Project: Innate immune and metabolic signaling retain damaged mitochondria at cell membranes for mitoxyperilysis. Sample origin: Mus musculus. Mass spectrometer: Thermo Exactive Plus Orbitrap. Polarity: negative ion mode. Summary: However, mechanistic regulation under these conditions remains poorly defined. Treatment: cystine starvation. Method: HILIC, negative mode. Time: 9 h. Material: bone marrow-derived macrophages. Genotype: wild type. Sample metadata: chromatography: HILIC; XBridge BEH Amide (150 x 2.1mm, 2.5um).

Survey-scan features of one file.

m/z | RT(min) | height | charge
191.053 | 9.86 | 4.1e4 | -
148.044 | 9.90 | 3.8e5 | -
279.111 | 9.90 | 3.0e5 | -
333.062 | 9.90 | 1.7e5 | -
463.219 | 9.90 | 1.2e5 | -
792.535 | 9.90 | 1.1e5 | -
356.219 | 9.90 | 1.0e5 | -
170.082 | 9.90 | 8.8e4 | -
392.196 | 9.90 | 8.5e4 | -
281.109 | 9.90 | 8.5e4 | -
358.199 | 9.90 | 8.3e4 | -
185.082 | 9.90 | 7.5e4 | -
766.543 | 9.90 | 6.5e4 | -
356.103 | 9.90 | 5.1e4 | -
301.177 | 9.90 | 4.8e4 | -
296.082 | 9.90 | 4.6e4 | -
256.101 | 9.90 | 3.5e4 | -
203.093 | 9.90 | 3.4e4 | -
142.051 | 9.94 | 3.1e5 | -
794.551 | 9.94 | 3.0e5 | 1
132.900 | 9.94 | 1.5e5 | -
564.250 | 9.94 | 1.1e5 | -
169.087 | 9.94 | 1.0e5 | -
226.031 | 9.94 | 9.9e4 | -
726.547 | 9.94 | 7.9e4 | -
818.595 | 9.94 | 7.3e4 | -
304.078 | 9.94 | 6.8e4 | -
698.516 | 9.94 | 5.3e4 | -
119.017 | 9.94 | 5.0e4 | -
127.017 | 9.94 | 4.3e4 | -
780.573 | 9.94 | 4.2e4 | -
112.040 | 9.94 | 3.9e4 | -
785.521 | 9.94 | 3.8e4 | -
728.563 | 9.94 | 3.6e4 | -
277.119 | 9.94 | 3.3e4 | -
270.117 | 9.98 | 3.8e5 | 1
241.083 | 9.98 | 3.6e5 | 1
181.000 | 9.98 | 3.5e5 | -
169.992 | 9.98 | 3.4e5 | -
700.531 | 9.98 | 2.7e5 | 1
766.520 | 9.98 | 2.2e5 | 1
381.149 | 9.98 | 2.0e5 | 1
742.541 | 9.98 | 1.9e5 | 1
378.149 | 9.98 | 1.5e5 | -
219.087 | 9.98 | 7.9e4 | -
406.198 | 9.98 | 7.7e4 | -
125.036 | 9.98 | 7.6e4 | -
306.094 | 9.98 | 7.5e4 | -
672.499 | 9.98 | 7.2e4 | -
442.175 | 9.98 | 7.1e4 | -
307.098 | 9.98 | 6.5e4 | -
417.126 | 9.98 | 6.1e4 | -
224.068 | 9.98 | 4.9e4 | -
379.133 | 9.98 | 4.0e4 | -
216.062 | 9.98 | 3.7e4 | -
113.061 | 9.98 | 3.7e4 | -
498.289 | 10.02 | 6.7e5 | 1
376.134 | 10.02 | 4.7e5 | 1
412.110 | 10.02 | 2.8e5 | -
149.028 | 10.02 | 2.3e5 | -
740.503 | 10.02 | 1.4e5 | -
146.025 | 10.02 | 1.3e5 | -
414.107 | 10.02 | 9.5e4 | -
526.165 | 10.06 | 3.0e5 | 1
87.045 | 10.06 | 1.6e5 | -
716.526 | 10.06 | 1.4e5 | 1
367.133 | 10.06 | 6.1e4 | -
236.033 | 10.06 | 3.4e4 | -
339.078 | 10.06 | 3.2e4 | -
135.895 | 10.10 | 4.2e5 | -
283.264 | 10.10 | 3.0e5 | -
528.273 | 10.10 | 2.5e5 | -
744.557 | 10.10 | 1.1e5 | 1
137.892 | 10.10 | 1.1e5 | -
688.495 | 10.10 | 5.8e4 | -
649.300 | 10.10 | 4.1e4 | -
152.035 | 10.10 | 3.7e4 | -
158.064 | 10.10 | 3.5e4 | -
136.863 | 10.15 | 6.6e5 | -
138.056 | 10.15 | 3.8e5 | 1
739.555 | 10.15 | 3.1e5 | 1
506.288 | 10.15 | 1.9e5 | -
101.061 | 10.15 | 1.7e5 | -
763.601 | 10.15 | 7.9e4 | -
819.618 | 10.15 | 6.6e4 | 1
848.654 | 10.15 | 4.7e4 | -
285.145 | 10.15 | 3.4e4 | -
460.131 | 10.19 | 6.2e5 | 1
384.090 | 10.19 | 1.3e5 | -
122.061 | 10.19 | 9.4e4 | -
229.134 | 10.19 | 7.9e4 | -
335.161 | 10.19 | 5.5e4 | -
361.064 | 10.19 | 4.3e4 | -
269.212 | 10.19 | 3.3e4 | -
213.113 | 10.19 | 3.1e4 | -
307.112 | 10.23 | 9.6e5 | 1
204.043 | 10.23 | 8.1e5 | -
206.040 | 10.23 | 2.2e5 | 1
97.029 | 10.23 | 1.6e5 | -
343.089 | 10.23 | 1.0e5 | -
171.139 | 10.23 | 9.9e4 | -
789.616 | 10.23 | 6.6e4 | -
263.052 | 10.23 | 3.8e4 | -
345.086 | 10.23 | 3.7e4 | -
238.031 | 10.27 | 3.8e5 | 1
765.572 | 10.27 | 2.8e5 | 1
289.123 | 10.27 | 1.5e5 | -
151.061 | 10.27 | 1.2e5 | -
751.557 | 10.27 | 1.0e5 | 1
274.007 | 10.27 | 8.9e4 | -
161.082 | 10.27 | 3.4e4 | -
687.544 | 10.31 | 6.2e5 | 1
795.499 | 10.31 | 4.0e5 | 1
202.054 | 10.31 | 3.1e5 | 1
348.157 | 10.31 | 1.5e5 | -
463.220 | 10.31 | 1.2e5 | -
445.213 | 10.31 | 1.2e5 | -
98.025 | 10.31 | 8.4e4 | -
175.098 | 10.31 | 8.0e4 | -
384.133 | 10.31 | 7.8e4 | -
855.456 | 10.31 | 5.5e4 | -
323.107 | 10.31 | 5.4e4 | -
378.116 | 10.31 | 5.2e4 | -
853.459 | 10.31 | 4.7e4 | -
764.561 | 10.31 | 4.2e4 | -
281.103 | 10.31 | 3.6e4 | -
202.109 | 10.35 | 2.9e5 | -
735.524 | 10.35 | 2.9e5 | 1
374.176 | 10.35 | 1.9e5 | 1
410.152 | 10.35 | 1.6e5 | -
171.103 | 10.35 | 1.1e5 | -
747.568 | 10.35 | 1.1e5 | -
206.082 | 10.35 | 9.7e4 | -
169.992 | 10.35 | 9.4e4 | -
231.081 | 10.35 | 6.7e4 | -
412.149 | 10.35 | 6.5e4 | -
799.491 | 10.35 | 4.9e4 | -
183.103 | 10.35 | 3.2e4 | -
723.524 | 10.39 | 3.6e5 | 1
424.104 | 10.39 | 1.6e5 | -
733.553 | 10.39 | 1.4e5 | 1
236.093 | 10.39 | 1.3e5 | -
460.080 | 10.39 | 5.4e4 | -
360.177 | 10.39 | 3.6e4 | -
709.508 | 10.43 | 6.6e5 | 1
448.307 | 10.43 | 5.1e5 | 1
297.068 | 10.43 | 8.4e4 | -
205.047 | 10.43 | 5.9e4 | -
324.200 | 10.43 | 5.4e4 | -
484.284 | 10.43 | 5.2e4 | -
255.233 | 10.47 | 4.9e5 | 1
251.092 | 10.47 | 2.9e5 | -
314.172 | 10.47 | 1.8e5 | 1
350.149 | 10.47 | 7.7e4 | -
301.107 | 10.47 | 7.3e4 | -
449.249 | 10.47 | 4.4e4 | -
249.088 | 10.47 | 3.1e4 | -
372.214 | 10.51 | 2.2e5 | 1
172.098 | 10.51 | 1.4e5 | -
227.067 | 10.51 | 5.3e4 | -
223.798 | 10.51 | 3.7e4 | -
410.188 | 10.51 | 3.3e4 | -
263.044 | 10.56 | 1.1e6 | 1
449.204 | 10.56 | 3.2e5 | 1
219.087 | 10.56 | 9.0e4 | -
542.338 | 10.56 | 7.2e4 | -
659.514 | 10.56 | 4.7e4 | -
221.800 | 10.56 | 3.9e4 | -
834.532 | 10.60 | 9.6e5 | -
406.198 | 10.60 | 4.5e5 | 1
442.175 | 10.60 | 2.8e5 | 1
492.346 | 10.60 | 1.7e5 | 1
440.183 | 10.60 | 1.5e5 | -
151.059 | 10.60 | 1.5e5 | -
329.190 | 10.60 | 1.3e5 | -
268.801 | 10.60 | 7.3e4 | -
485.180 | 10.60 | 7.0e4 | -
832.515 | 10.60 | 6.9e4 | -
697.360 | 10.60 | 4.0e4 | -
128.999 | 10.60 | 3.9e4 | -
241.217 | 10.60 | 3.6e4 | -
810.532 | 10.64 | 7.3e5 | 1
837.552 | 10.64 | 2.6e5 | 1
847.651 | 10.64 | 1.8e5 | 1
808.517 | 10.64 | 1.6e5 | 1
806.501 | 10.64 | 8.8e4 | -
893.559 | 10.64 | 8.7e4 | -
897.592 | 10.64 | 8.5e4 | 1
819.618 | 10.64 | 8.3e4 | -
149.061 | 10.64 | 8.1e4 | -
463.265 | 10.64 | 5.7e4 | -
229.029 | 10.64 | 5.7e4 | -
196.029 | 10.64 | 4.5e4 | -
210.932 | 10.64 | 3.3e4 | -
190.037 | 10.68 | 6.6e5 | 1
869.560 | 10.68 | 3.3e5 | 1
166.018 | 10.68 | 3.2e5 | -
871.575 | 10.68 | 2.2e5 | 1
895.575 | 10.68 | 1.4e5 | -
867.544 | 10.68 | 1.2e5 | 1
